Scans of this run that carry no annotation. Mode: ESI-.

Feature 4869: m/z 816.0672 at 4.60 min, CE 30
Top [over 50%]	407.2787
High [15 to 50%]	408.2824
Mid [4 to 15%]	425.2898

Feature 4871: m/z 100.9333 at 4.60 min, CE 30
Top [over 50%]	100.9333
Low [up to 4%]	73.0293

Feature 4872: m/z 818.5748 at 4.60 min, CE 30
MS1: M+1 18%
Top [over 50%]	408.2826, 409.2854, 407.2792
High [15 to 50%]	410.2883
Mid [4 to 15%]	426.2938, 427.2965, 425.2893

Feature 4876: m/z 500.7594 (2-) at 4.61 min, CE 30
Top [over 50%]	296.6162
High [15 to 50%]	297.1176

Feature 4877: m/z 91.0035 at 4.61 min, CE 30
Top [over 50%]	44.9981

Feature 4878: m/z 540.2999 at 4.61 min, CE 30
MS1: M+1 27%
Top [over 50%]	540.2979
Mid [4 to 15%]	60.0343

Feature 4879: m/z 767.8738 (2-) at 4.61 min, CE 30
Top [over 50%]	296.6160
High [15 to 50%]	514.2829, 297.1178, 941.5090
Mid [4 to 15%]	942.5111, 515.2863

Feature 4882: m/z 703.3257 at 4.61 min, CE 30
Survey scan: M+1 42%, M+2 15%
Top [over 50%]	703.3244
Low [up to 4%]	527.2661

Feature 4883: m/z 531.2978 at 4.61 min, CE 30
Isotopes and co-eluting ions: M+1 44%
Top [over 50%]	531.2971
Low [up to 4%]	59.0343

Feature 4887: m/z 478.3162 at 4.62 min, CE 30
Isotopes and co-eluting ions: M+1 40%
Top [over 50%]	478.3204
Mid [4 to 15%]	88.0403
Low [up to 4%]	164.0712, 152.9956, 171.0071, 78.9592, 404.2571

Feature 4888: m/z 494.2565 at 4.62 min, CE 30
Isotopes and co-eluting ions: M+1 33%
Top [over 50%]	494.2552
Mid [4 to 15%]	54.9184
Low [up to 4%]	289.1210, 290.1165, 297.1180, 80.9648

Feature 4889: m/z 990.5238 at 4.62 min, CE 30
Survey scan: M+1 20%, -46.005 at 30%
Top [over 50%]	944.5178, 943.5153
Mid [4 to 15%]	498.2884, 942.5137, 104.9492

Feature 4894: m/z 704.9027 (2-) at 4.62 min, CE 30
Top [over 50%]	296.6162
High [15 to 50%]	297.1179
Mid [4 to 15%]	297.6170, 529.2812

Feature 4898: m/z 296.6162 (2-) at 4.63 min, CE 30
Top [over 50%]	298.1168, 296.6158
High [15 to 50%]	96.9600, 497.2765
Mid [4 to 15%]	496.2718, 498.2734

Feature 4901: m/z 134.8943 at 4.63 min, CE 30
Top [over 50%]	134.8943
Low [up to 4%]	134.8660, 134.9216

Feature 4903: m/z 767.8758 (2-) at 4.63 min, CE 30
Top [over 50%]	296.6161
High [15 to 50%]	514.2832, 297.1179, 941.5095
Mid [4 to 15%]	942.5121, 515.2866

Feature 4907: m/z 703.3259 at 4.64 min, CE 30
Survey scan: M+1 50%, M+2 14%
Top [over 50%]	703.3253
Mid [4 to 15%]	529.2816, 297.1169
Low [up to 4%]	496.2715, 497.2753, 528.2734, 296.1102, 96.9600, 401.0781, 397.8243, 237.8249

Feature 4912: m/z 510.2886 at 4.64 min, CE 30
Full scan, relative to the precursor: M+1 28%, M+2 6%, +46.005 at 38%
Top [over 50%]	510.2886
Mid [4 to 15%]	56.6998
Low [up to 4%]	283.2639

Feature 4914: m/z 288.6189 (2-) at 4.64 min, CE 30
Top [over 50%]	288.6187
Low [up to 4%]	96.9599, 480.2779, 481.2864

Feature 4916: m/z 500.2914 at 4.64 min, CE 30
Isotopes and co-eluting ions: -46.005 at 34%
Top [over 50%]	500.2892
Mid [4 to 15%]	297.1178

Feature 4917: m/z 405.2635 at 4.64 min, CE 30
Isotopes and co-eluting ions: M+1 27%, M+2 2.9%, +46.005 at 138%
Top [over 50%]	405.2610
Low [up to 4%]	361.2738

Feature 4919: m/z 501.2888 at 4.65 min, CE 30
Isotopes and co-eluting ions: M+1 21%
Top [over 50%]	501.2904
Mid [4 to 15%]	297.1180, 298.1174
Low [up to 4%]	457.2953

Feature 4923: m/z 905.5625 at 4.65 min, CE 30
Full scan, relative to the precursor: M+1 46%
Top [over 50%]	498.2878, 499.2909
Mid [4 to 15%]	500.2893

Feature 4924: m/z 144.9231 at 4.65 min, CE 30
Top [over 50%]	100.9334

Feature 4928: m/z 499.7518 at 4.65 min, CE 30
Top [over 50%]	297.1183

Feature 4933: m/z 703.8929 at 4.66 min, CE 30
Top [over 50%]	297.1178
Mid [4 to 15%]	296.1094

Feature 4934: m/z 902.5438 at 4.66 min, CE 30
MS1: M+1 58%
Top [over 50%]	496.2718
Mid [4 to 15%]	497.2755, 495.3336

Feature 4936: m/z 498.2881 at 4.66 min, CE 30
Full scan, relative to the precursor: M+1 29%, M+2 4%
Top [over 50%]	498.2875
Low [up to 4%]	498.4787, 498.0941, 498.4408

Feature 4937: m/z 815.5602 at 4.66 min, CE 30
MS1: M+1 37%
Top [over 50%]	407.2762
High [15 to 50%]	406.2667, 405.2634
Mid [4 to 15%]	408.2808

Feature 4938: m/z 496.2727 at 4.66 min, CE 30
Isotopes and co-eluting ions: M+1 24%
Top [over 50%]	496.2721
Low [up to 4%]	496.0814, 496.4633, 496.4202, 496.1193

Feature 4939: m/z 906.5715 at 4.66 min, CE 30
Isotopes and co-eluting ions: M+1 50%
Top [over 50%]	498.2879
High [15 to 50%]	499.2913, 500.2894

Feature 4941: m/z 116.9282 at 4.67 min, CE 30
Top [over 50%]	116.9282
Low [up to 4%]	99.9257, 73.0294

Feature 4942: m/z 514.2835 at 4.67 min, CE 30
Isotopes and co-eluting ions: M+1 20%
Top [over 50%]	514.2823
Low [up to 4%]	122.9756

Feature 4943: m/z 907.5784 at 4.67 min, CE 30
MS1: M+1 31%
Top [over 50%]	498.2878, 499.2911
High [15 to 50%]	500.2898
Mid [4 to 15%]	297.1177, 501.2881

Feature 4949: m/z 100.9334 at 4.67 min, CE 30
Top [over 50%]	100.9334
Low [up to 4%]	99.9257, 101.0240

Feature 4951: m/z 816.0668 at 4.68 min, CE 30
Top [over 50%]	407.2779
High [15 to 50%]	408.2822
Mid [4 to 15%]	406.2671, 405.2639

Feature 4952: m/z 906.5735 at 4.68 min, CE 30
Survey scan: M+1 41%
Top [over 50%]	498.2876
High [15 to 50%]	499.2910
Mid [4 to 15%]	500.2891

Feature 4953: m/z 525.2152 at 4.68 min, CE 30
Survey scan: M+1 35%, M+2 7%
Top [over 50%]	116.9283
High [15 to 50%]	152.9955
Mid [4 to 15%]	437.2667, 438.2696, 78.9589

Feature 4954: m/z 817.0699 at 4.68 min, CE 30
Top [over 50%]	407.2782, 408.2817
Mid [4 to 15%]	409.2852, 406.2671

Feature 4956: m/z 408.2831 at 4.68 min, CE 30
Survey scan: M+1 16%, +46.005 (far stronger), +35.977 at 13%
Top [over 50%]	408.2811
Mid [4 to 15%]	407.2788
Low [up to 4%]	408.4253, 408.1692, 408.1395

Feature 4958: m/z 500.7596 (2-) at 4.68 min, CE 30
Top [over 50%]	296.6162
High [15 to 50%]	297.1181
Mid [4 to 15%]	297.6164

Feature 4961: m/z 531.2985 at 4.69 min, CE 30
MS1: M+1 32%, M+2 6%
Top [over 50%]	531.2974
Mid [4 to 15%]	59.0342

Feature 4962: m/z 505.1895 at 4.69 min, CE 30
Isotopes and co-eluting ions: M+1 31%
Top [over 50%]	505.1895
High [15 to 50%]	487.1784
Mid [4 to 15%]	116.9283, 100.9334
Low [up to 4%]	488.1801, 96.9695

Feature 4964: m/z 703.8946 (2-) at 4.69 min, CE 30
Top [over 50%]	296.6162
High [15 to 50%]	297.1179
Mid [4 to 15%]	295.6087

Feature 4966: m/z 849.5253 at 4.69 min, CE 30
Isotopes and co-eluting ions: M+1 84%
Top [over 50%]	405.2635
High [15 to 50%]	441.2411
Mid [4 to 15%]	407.2808, 406.2661

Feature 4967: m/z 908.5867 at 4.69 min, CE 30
Top [over 50%]	499.2913, 498.2883, 500.2898, 297.1179
Mid [4 to 15%]	501.2881, 296.1104

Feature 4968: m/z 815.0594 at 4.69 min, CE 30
Top [over 50%]	407.2784
High [15 to 50%]	406.2668, 405.2636
Mid [4 to 15%]	408.2825

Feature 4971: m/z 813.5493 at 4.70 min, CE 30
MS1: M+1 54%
Top [over 50%]	405.2630
Mid [4 to 15%]	407.2786, 406.2669

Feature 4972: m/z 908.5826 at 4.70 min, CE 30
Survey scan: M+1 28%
Top [over 50%]	499.2913, 498.2880, 500.2897
High [15 to 50%]	297.1180
Mid [4 to 15%]	501.2868

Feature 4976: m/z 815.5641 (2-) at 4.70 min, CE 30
Top [over 50%]	407.2784
Mid [4 to 15%]	406.2669, 405.2635, 408.2823

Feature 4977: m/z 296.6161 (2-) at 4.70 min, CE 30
Top [over 50%]	296.6159
Low [up to 4%]	96.9599, 496.2731, 497.2752

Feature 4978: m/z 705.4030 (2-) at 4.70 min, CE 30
Top [over 50%]	296.6161
High [15 to 50%]	297.1178, 297.6162

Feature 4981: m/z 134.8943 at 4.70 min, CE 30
Top [over 50%]	134.8943
Mid [4 to 15%]	134.8657
Low [up to 4%]	134.9213, 134.9153

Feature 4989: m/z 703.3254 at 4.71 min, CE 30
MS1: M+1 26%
Top [over 50%]	703.3245
Low [up to 4%]	297.1181, 305.1253, 527.2567

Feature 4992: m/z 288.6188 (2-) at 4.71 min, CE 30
Top [over 50%]	288.6187
Low [up to 4%]	480.2782, 96.9600, 481.2788

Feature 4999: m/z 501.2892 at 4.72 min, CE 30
Top [over 50%]	501.2906
Mid [4 to 15%]	297.1180
Low [up to 4%]	457.2962, 298.1172

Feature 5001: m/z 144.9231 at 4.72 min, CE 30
Top [over 50%]	100.9334

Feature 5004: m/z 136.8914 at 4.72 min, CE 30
Top [over 50%]	136.8914
Low [up to 4%]	93.0345

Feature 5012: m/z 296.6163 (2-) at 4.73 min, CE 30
Top [over 50%]	298.1171, 296.6162
High [15 to 50%]	96.9599, 497.2755
Mid [4 to 15%]	496.2713, 498.2735, 134.8942

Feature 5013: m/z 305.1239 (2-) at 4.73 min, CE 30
Top [over 50%]	305.1237
Low [up to 4%]	96.9597, 513.2867

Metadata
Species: Mus musculus
Instrument: Thermo Orbitrap Exploris 120
Study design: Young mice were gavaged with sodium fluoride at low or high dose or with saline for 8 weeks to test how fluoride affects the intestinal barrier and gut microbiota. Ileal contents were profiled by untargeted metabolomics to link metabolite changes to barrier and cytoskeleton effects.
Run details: dose: 24 mg/kg; strain: C57BL/6J; time: 8 weeks; extract: 80% methanol-water; treatment: sodium fluoride (gavage); material: ileal contents
Study: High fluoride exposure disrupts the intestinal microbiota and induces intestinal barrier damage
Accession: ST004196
